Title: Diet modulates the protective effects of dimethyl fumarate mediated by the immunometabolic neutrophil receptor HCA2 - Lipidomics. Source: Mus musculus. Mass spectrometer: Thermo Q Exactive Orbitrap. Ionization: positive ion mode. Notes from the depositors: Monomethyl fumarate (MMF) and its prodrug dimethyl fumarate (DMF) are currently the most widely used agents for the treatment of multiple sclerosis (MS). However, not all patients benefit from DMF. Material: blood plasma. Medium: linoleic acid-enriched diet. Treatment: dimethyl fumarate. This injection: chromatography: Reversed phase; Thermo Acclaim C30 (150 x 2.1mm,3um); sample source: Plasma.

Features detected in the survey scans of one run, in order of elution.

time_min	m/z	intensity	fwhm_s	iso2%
31.55	786.602	8.0e5	6	-
31.70	369.351	2.5e5	5	-
34.51	876.800	7.1e5	5	22
34.51	786.600	6.9e5	5	-
34.51	695.573	4.9e5	4	-
34.51	881.757	3.1e5	5	20
34.51	848.769	2.9e5	5	-
34.51	874.785	2.8e5	5	-
34.51	850.784	2.2e5	5	-
34.51	760.584	2.2e5	5	-
35.91	553.556	2.2e5	394	-
36.27	464.464	5.6e5	458	-
36.27	608.616	2.9e5	403	-
36.29	492.496	5.2e5	428	-
36.35	552.553	5.0e5	417	-
36.35	524.522	4.3e5	420	-
36.35	580.585	3.6e5	417	-
36.65	520.527	2.7e5	417	-
36.65	636.647	2.2e5	417	-
36.69	786.598	2.5e5	8	-
36.73	566.887	1.1e6	9	-
36.73	852.851	1.1e6	9	-
36.73	702.861	9.8e5	9	-
36.73	988.826	9.8e5	9	-
36.73	920.839	9.8e5	9	-
36.73	634.874	9.4e5	9	-
36.73	716.877	9.2e5	9	-
36.73	784.864	9.1e5	9	-
36.73	256.299	8.6e5	9	-
36.73	430.912	8.5e5	9	-
36.73	648.890	8.5e5	9	-
36.73	498.899	8.4e5	9	-
36.73	580.902	8.3e5	9	-
36.73	838.836	8.0e5	9	-
36.73	1056.813	7.9e5	9	-
36.73	770.848	7.9e5	9	-
36.73	906.823	7.5e5	9	-
36.73	974.810	7.4e5	9	-
36.73	444.928	7.3e5	9	-
36.73	512.915	7.3e5	9	-
36.73	1124.801	7.0e5	9	-
36.73	1192.787	5.8e5	9	-
36.73	1042.798	5.6e5	9	-
36.73	1070.830	4.8e5	9	-
36.73	866.868	4.5e5	9	-
36.73	1002.843	4.5e5	9	-
36.73	934.855	4.4e5	9	-
36.73	1110.785	4.4e5	9	-
36.73	1260.775	4.4e5	9	-
36.73	730.893	3.9e5	9	-
36.73	1138.818	3.9e5	9	-
36.73	1206.806	3.5e5	9	-
36.73	798.880	3.4e5	9	-
36.73	1328.762	3.4e5	9	-
36.73	594.918	3.3e5	10	-
36.73	1178.772	3.3e5	9	-
36.73	662.905	3.1e5	9	-
36.73	458.944	2.6e5	10	-
36.73	1396.752	2.5e5	11	-
36.73	1246.758	2.4e5	9	-
36.73	526.931	2.4e5	9	-
36.73	1342.778	2.3e5	9	-
36.73	1274.793	2.3e5	9	-
36.78	331.044	4.2e5	7	-
36.78	353.026	2.6e5	6	-
